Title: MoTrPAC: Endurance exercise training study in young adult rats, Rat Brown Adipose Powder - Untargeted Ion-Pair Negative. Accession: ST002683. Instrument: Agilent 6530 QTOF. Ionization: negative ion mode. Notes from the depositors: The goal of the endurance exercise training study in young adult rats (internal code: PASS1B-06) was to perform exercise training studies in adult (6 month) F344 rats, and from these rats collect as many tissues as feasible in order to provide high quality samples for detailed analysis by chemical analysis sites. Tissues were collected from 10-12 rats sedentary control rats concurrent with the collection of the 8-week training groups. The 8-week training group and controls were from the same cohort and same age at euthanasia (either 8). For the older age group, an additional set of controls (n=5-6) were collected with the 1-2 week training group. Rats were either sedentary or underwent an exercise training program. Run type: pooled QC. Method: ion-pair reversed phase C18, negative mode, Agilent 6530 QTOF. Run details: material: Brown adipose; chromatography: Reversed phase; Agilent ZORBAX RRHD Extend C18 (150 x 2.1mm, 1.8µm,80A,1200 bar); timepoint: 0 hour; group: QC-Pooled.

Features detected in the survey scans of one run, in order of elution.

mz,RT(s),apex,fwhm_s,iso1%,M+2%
622.185,77,4.1e3,3,-,-
501.111,77,3.8e3,4,-,-
299.103,77,3.4e3,4,-,-
391.103,77,3.3e3,4,-,-
791.226,77,2.9e3,3,-,-
216.046,77,2.8e3,6,-,-
111.948,77,2.6e3,6,-,-
536.090,78,1.0e4,4,-,-
118.051,78,6.5e3,8,-,-
793.189,78,6.1e3,4,-,-
466.123,78,5.9e3,6,-,-
799.243,78,5.4e3,3,-,-
376.102,78,3.6e3,7,-,-
437.147,78,2.6e3,4,-,-
375.108,78,2.0e3,5,-,-
573.128,79,6.3e3,4,-,-
798.226,79,6.1e3,4,-,-
255.077,79,6.1e3,3,-,-
543.162,79,5.2e3,5,-,-
174.089,79,5.1e3,6,-,-
292.080,79,5.1e3,6,-,-
542.145,79,4.0e3,4,-,-
131.082,79,3.1e3,5,-,-
468.141,79,2.4e3,9,-,-
461.157,79,2.3e3,5,-,-
438.147,79,2.3e3,6,-,-
698.143,79,2.3e3,4,-,-
367.106,80,1.1e4,4,-,-
392.201,80,1.1e4,4,-,-
1045.009,80,1.0e4,5,-,-
261.132,80,1.0e4,4,-,-
427.127,80,8.6e3,4,-,-
310.126,80,7.6e3,5,-,-
307.115,80,6.3e3,6,15,-
166.029,80,6.1e3,4,-,-
941.406,80,5.6e3,4,-,-
458.192,80,5.5e3,4,-,-
523.271,80,5.0e3,4,-,-
614.190,80,5.0e3,4,-,-
157.037,80,4.7e3,4,-,-
277.059,80,4.0e3,6,-,-
291.044,80,3.2e3,4,-,-
457.138,80,3.2e3,5,-,-
405.120,80,2.9e3,5,-,-
164.039,80,2.8e3,4,-,-
628.176,80,2.8e3,5,-,-
119.036,80,2.2e3,6,-,-
334.081,80,2.2e3,5,-,-
122.065,80,2.1e3,6,-,-
298.114,80,2.1e3,7,-,-
385.148,80,2.1e3,8,-,-
417.127,80,2.1e3,5,-,-
283.113,81,7.4e3,7,-,-
333.178,81,6.9e3,4,-,-
280.104,81,4.5e3,5,-,-
489.176,81,3.8e3,5,-,-
796.282,81,3.0e3,4,-,-
189.089,81,2.8e3,4,-,-
480.178,81,2.6e3,4,-,-
430.150,81,2.5e3,4,-,-
225.056,81,2.4e3,4,-,-
271.105,82,4.5e3,5,-,-
114.056,82,4.1e3,5,-,-
472.178,82,2.9e3,5,-,-
313.128,83,7.9e3,4,-,-
139.985,83,7.9e3,7,-,-
343.127,83,4.3e3,6,-,-
665.215,83,2.6e3,5,-,-
341.108,83,2.5e3,8,-,-
212.065,83,2.2e3,4,-,-
323.078,84,1.1e4,16,-,-
168.044,84,6.9e3,16,-,-
253.094,84,4.8e3,5,-,-
307.074,84,3.7e3,13,-,-
469.130,84,2.6e3,4,-,-
214.182,84,2.6e3,11,-,-
982.992,84,2.4e3,35,-,-
1051.946,84,2.3e3,9,-,-
222.099,84,2.3e3,3,-,-
404.126,84,2.1e3,5,-,-
78.960,85,1.1e4,19,-,-
281.127,85,6.9e3,5,19,-
103.041,85,5.6e3,6,-,-
411.167,85,4.9e3,5,-,-
304.155,85,4.8e3,10,-,-
346.081,85,4.2e3,10,-,-
416.182,85,4.1e3,6,-,-
269.123,85,2.6e3,6,-,-
416.144,85,2.6e3,6,-,-
349.094,85,2.5e3,8,-,-
579.191,85,2.5e3,5,-,-
422.150,85,2.3e3,7,-,-
359.125,86,3.7e3,3,-,-
260.150,87,7.4e3,7,-,-
296.135,87,6.9e3,9,-,-
198.076,87,6.7e3,9,-,-
611.144,87,3.7e3,11,33,-
354.110,87,3.0e3,9,-,-
341.152,87,3.0e3,8,-,-
331.119,87,2.7e3,10,-,-
265.167,87,2.7e3,8,-,-
355.060,87,2.6e3,11,-,-
493.169,87,2.5e3,6,-,-
263.069,87,2.4e3,7,-,-
351.099,87,2.3e3,6,-,-
435.110,87,2.2e3,7,-,-
89.025,87,2.1e3,10,-,-
360.078,87,2.1e3,13,-,-
279.075,88,1.0e4,11,18,-
274.062,88,5.7e3,11,-,-
361.080,88,4.4e3,11,34,-
301.152,88,4.4e3,10,-,-
418.138,88,4.4e3,8,35,-
336.136,88,4.3e3,8,-,-
356.064,88,3.9e3,7,-,-
292.035,88,3.5e3,12,-,-
287.008,88,3.5e3,20,-,-
436.111,88,3.4e3,9,-,-
431.095,88,2.5e3,10,-,-
297.051,88,2.4e3,12,-,-
393.195,88,2.3e3,7,-,-
500.140,88,2.2e3,7,-,-
413.123,88,2.1e3,8,-,-
437.064,88,2.1e3,9,-,-
232.013,88,2.1e3,10,-,-
203.093,89,4.9e3,10,-,-
438.067,89,2.2e3,6,-,-
59.015,90,6.2e3,18,-,-
374.037,90,2.6e3,11,-,-
459.050,90,2.4e3,9,-,-
395.014,91,2.1e3,7,-,-
299.054,92,2.8e3,14,-,-
486.079,92,2.8e3,16,-,-
456.042,92,2.1e3,9,-,-
477.019,92,2.1e3,10,-,-
669.144,92,2.0e3,12,-,-
442.074,93,2.5e3,11,-,-
324.081,93,2.2e3,16,-,-
464.098,94,6.4e3,15,-,-
605.115,94,3.6e3,12,-,-
647.163,94,2.4e3,13,-,-
299.997,94,2.2e3,7,-,-
222.015,95,5.1e3,18,-,-
768.114,95,2.1e3,9,-,-
303.013,96,1.0e4,17,24,-
281.031,96,6.4e3,8,-,-
253.095,96,2.7e3,4,-,-
909.133,96,2.0e3,8,-,-
444.033,97,6.0e3,9,-,-
466.015,97,3.9e3,9,-,-
378.999,97,3.9e3,10,-,-
320.075,97,3.3e3,18,-,-
627.097,97,3.1e3,14,-,-
385.015,97,2.4e3,10,-,-
607.029,97,2.2e3,6,-,-
649.080,97,2.1e3,17,-,-
267.110,98,6.2e3,11,21,-
400.981,98,4.5e3,36,-,-
302.065,98,4.0e3,15,-,-
337.956,98,3.8e3,13,-,-
466.012,98,3.3e3,9,-,-
239.938,98,3.0e3,11,-,-
460.002,98,3.0e3,10,-,-
406.999,98,2.1e3,6,-,-
255.953,99,3.4e3,9,-,-
383.098,99,3.0e3,7,-,-
419.959,99,3.0e3,12,-,-
422.965,99,2.5e3,12,-,-
319.983,100,6.3e3,15,-,-
298.001,100,3.5e3,17,-,-
326.001,100,3.0e3,21,-,-
477.972,100,2.5e3,32,-,-
410.940,100,2.2e3,20,-,-
367.034,100,2.0e3,7,-,-
401.986,101,5.7e3,14,22,-
483.988,101,3.0e3,20,-,-
243.065,102,4.1e3,5,-,-
269.009,102,2.1e3,10,-,-
193.023,104,3.0e3,6,-,-
478.981,105,2.3e3,5,-,-
396.981,105,2.1e3,7,-,-
286.981,105,2.1e3,9,-,-
306.033,107,4.8e3,9,-,-
208.985,107,2.7e3,31,-,-
645.999,107,2.2e3,7,-,-
316.979,108,6.7e3,31,-,-
388.036,108,5.1e3,8,-,-
148.044,108,4.3e3,8,-,-
230.047,108,3.9e3,8,-,-
318.976,108,2.8e3,24,-,-
488.010,108,2.1e3,7,-,-
482.984,109,4.1e3,27,-,-
470.040,109,3.2e3,10,-,-
481.987,109,2.7e3,22,-,-
546.022,109,2.2e3,17,-,-
375.134,109,2.2e3,7,-,-
286.104,110,2.4e3,12,-,-
206.011,111,4.9e3,23,-,-
305.024,111,4.4e3,22,-,-
340.993,111,2.1e3,8,-,-
374.993,112,1.0e4,26,-,-
474.969,112,8.7e3,25,23,49
236.972,112,7.0e3,33,-,-
394.962,112,3.7e3,27,-,-
714.962,112,2.6e3,18,-,-
392.966,113,7.0e3,29,-,-
143.992,113,4.4e3,18,-,-
223.020,113,3.2e3,27,-,-
61.989,113,3.2e3,16,-,-
281.997,113,2.9e3,23,-,-
796.960,113,2.5e3,12,-,-
1038.934,113,2.5e3,90,-,-
640.970,113,2.5e3,23,-,-
412.935,113,2.3e3,17,-,-
560.984,113,2.2e3,17,-,-
534.915,113,2.2e3,9,-,-
528.007,113,2.1e3,21,-,-
398.982,114,9.4e3,27,-,-
574.953,114,5.0e3,24,-,-
562.987,114,4.6e3,23,-,-
434.950,114,4.3e3,22,-,-
558.969,114,4.1e3,24,-,-
498.981,114,3.8e3,11,-,-
387.027,114,3.7e3,21,-,-
364.000,114,3.5e3,22,-,-
446.004,114,3.2e3,21,-,-
576.943,114,3.2e3,27,-,-
557.971,114,2.8e3,25,-,-
463.975,114,2.5e3,16,-,-
696.987,114,2.1e3,15,-,-
480.985,115,9.0e3,25,24,-
456.997,115,8.7e3,23,18,-
539.000,115,7.2e3,20,28,-
638.974,115,7.0e3,21,-,-
545.016,115,5.1e3,22,-,-
621.001,115,4.8e3,18,40,-
492.953,115,3.8e3,15,-,-
656.953,115,3.3e3,23,-,-
146.966,115,3.0e3,20,-,-
614.927,115,2.4e3,25,-,-
464.013,115,2.3e3,11,-,-
703.003,115,2.3e3,22,-,-
564.985,115,2.2e3,20,-,-
378.906,115,2.2e3,21,-,-
716.957,115,2.2e3,14,-,-
734.928,115,2.1e3,19,-,-
218.008,116,2.6e3,24,-,-
598.958,116,2.4e3,25,-,-
374.927,116,2.3e3,25,-,-
654.957,116,2.2e3,14,-,-
594.938,116,2.1e3,21,-,-
534.923,116,2.0e3,23,-,-
572.964,117,3.9e3,13,-,-
510.936,117,3.8e3,21,-,-
296.901,117,3.0e3,23,-,-
632.957,117,2.9e3,23,-,-
658.947,117,2.8e3,23,64,-
550.892,117,2.3e3,22,-,-
533.010,117,2.2e3,12,-,-
556.972,118,9.4e3,24,-,-
232.869,118,3.2e3,26,-,-
281.126,118,3.2e3,23,-,-
627.017,118,3.0e3,20,-,-
720.975,118,2.8e3,23,-,-
403.020,118,2.1e3,11,-,-
375.022,119,6.7e3,10,-,-
282.027,119,3.2e3,12,-,-
492.958,120,3.4e3,8,-,-
436.949,120,2.1e3,24,-,-
732.940,120,2.0e3,7,-,-
490.966,121,4.9e3,12,-,-
315.003,121,4.8e3,10,-,-
321.019,121,4.7e3,11,-,-
416.976,121,4.5e3,10,-,-
408.962,121,3.3e3,10,-,-
451.037,121,3.1e3,8,-,-
334.974,121,2.9e3,14,-,-
580.984,121,2.7e3,19,-,-
410.952,121,2.6e3,7,-,-
220.009,121,2.2e3,10,-,-
672.942,121,2.0e3,14,-,-
650.935,121,2.0e3,23,-,-
250.972,122,6.8e3,11,20,55
332.976,122,5.6e3,11,-,-
414.977,122,5.4e3,11,-,-
498.984,122,4.3e3,9,-,-
479.003,122,4.0e3,7,-,-
293.050,122,3.6e3,9,-,-
590.942,122,2.5e3,15,-,-
532.925,122,2.4e3,23,-,-
450.924,122,2.3e3,24,-,-
674.940,122,2.2e3,17,-,-
511.949,122,2.1e3,13,-,-
397.005,123,9.3e3,12,19,-
1037.931,123,5.5e3,136,-,-
293.021,123,4.0e3,9,-,-
516.955,123,3.7e3,25,38,-
592.938,123,3.4e3,20,-,-
340.995,123,2.3e3,15,-,-
662.982,123,2.2e3,7,-,-
232.999,124,3.3e3,12,-,-
422.999,124,2.9e3,24,-,-
656.963,124,2.4e3,6,-,-
420.059,126,3.2e3,11,-,-
262.070,127,3.1e3,12,-,-
338.057,128,4.2e3,12,-,-
415.148,129,4.2e3,10,-,-
298.022,129,3.0e3,12,-,-
339.163,130,8.1e3,8,-,-
342.174,130,3.8e3,9,-,-
409.130,130,3.8e3,9,-,-
369.161,130,2.8e3,8,-,-
356.029,130,2.7e3,9,-,-
433.122,130,2.5e3,9,-,-
495.253,130,2.4e3,7,-,-
424.177,130,2.4e3,8,-,-
491.132,130,2.2e3,9,-,-
196.028,130,2.1e3,8,-,-
333.143,131,8.3e3,7,19,-
392.152,131,5.1e3,9,-,-
360.131,131,4.6e3,10,-,-
448.282,131,4.3e3,6,-,-
480.202,131,2.9e3,7,-,-
545.231,131,2.8e3,6,-,-
501.271,131,2.6e3,7,-,-
497.152,131,2.6e3,10,-,-
568.225,131,2.5e3,8,-,-
530.184,131,2.4e3,9,-,-
442.154,131,2.4e3,19,-,-
327.063,131,2.3e3,10,-,-
430.220,131,2.3e3,5,-,-
577.255,131,2.1e3,6,-,-
463.200,131,2.1e3,12,-,-
442.263,132,6.5e3,6,-,-
492.241,132,5.0e3,7,-,-
536.212,132,4.0e3,7,31,34
504.196,132,3.9e3,6,-,-
310.123,132,3.9e3,9,-,-
179.056,132,3.4e3,11,-,-
645.319,132,3.1e3,6,-,-
460.236,132,3.0e3,5,-,-
454.214,132,2.7e3,6,-,-
595.340,132,2.7e3,5,-,-
473.064,132,2.3e3,12,-,-
361.139,132,2.1e3,7,-,-
486.222,133,5.1e3,8,26,-
436.244,133,5.1e3,7,-,-
304.103,133,4.2e3,9,-,-
354.083,133,4.0e3,9,-,-
348.194,133,3.5e3,8,-,-
475.155,133,2.5e3,8,-,-
347.085,133,2.2e3,8,-,-
363.114,133,2.2e3,6,-,-
457.183,134,2.5e3,9,-,-
325.042,135,7.2e3,7,-,-
250.952,135,3.0e3,10,-,-
236.004,135,2.8e3,11,-,-
472.056,135,2.4e3,21,-,-
386.110,135,2.3e3,10,-,-
424.135,136,3.1e3,6,-,-
326.988,136,3.0e3,12,-,-
481.134,136,3.0e3,8,-,-
381.009,137,3.7e3,9,-,-
556.974,137,2.4e3,5,-,-
446.068,137,2.1e3,24,-,-
376.100,138,8.3e3,24,-,-
552.060,138,4.0e3,7,27,49
476.076,138,3.5e3,19,-,-
634.065,138,2.9e3,6,-,-
628.045,138,2.5e3,6,-,-
423.033,138,2.0e3,6,-,-
470.057,139,4.5e3,19,-,-
558.078,139,2.7e3,13,-,-
441.006,139,2.3e3,5,-,-
294.097,140,1.0e4,24,-,-
212.091,140,8.3e3,22,-,-
529.177,140,5.6e3,14,-,-
459.125,140,4.2e3,10,-,-
624.242,140,3.2e3,13,-,-
535.199,140,2.8e3,22,-,-
694.206,140,2.3e3,12,-,-
682.255,140,2.3e3,17,-,-
447.173,141,1.0e4,12,-,-
288.077,141,9.7e3,22,20,-
218.111,141,9.1e3,21,-,-
114.935,141,6.7e3,16,-,-
600.250,141,5.2e3,11,-,-
115.921,141,5.0e3,14,-,-
306.052,141,4.5e3,21,-,-
394.073,141,3.9e3,23,-,-
523.157,141,3.4e3,20,-,-
600.155,141,3.4e3,7,-,-
417.067,141,3.1e3,8,-,-
553.168,141,2.5e3,11,-,-
446.169,141,2.4e3,10,-,-
436.180,141,2.3e3,8,-,-
606.176,141,2.1e3,8,-,-
460.236,142,9.8e3,7,-,-
613.312,142,8.5e3,7,29,43
383.143,142,7.2e3,8,31,52
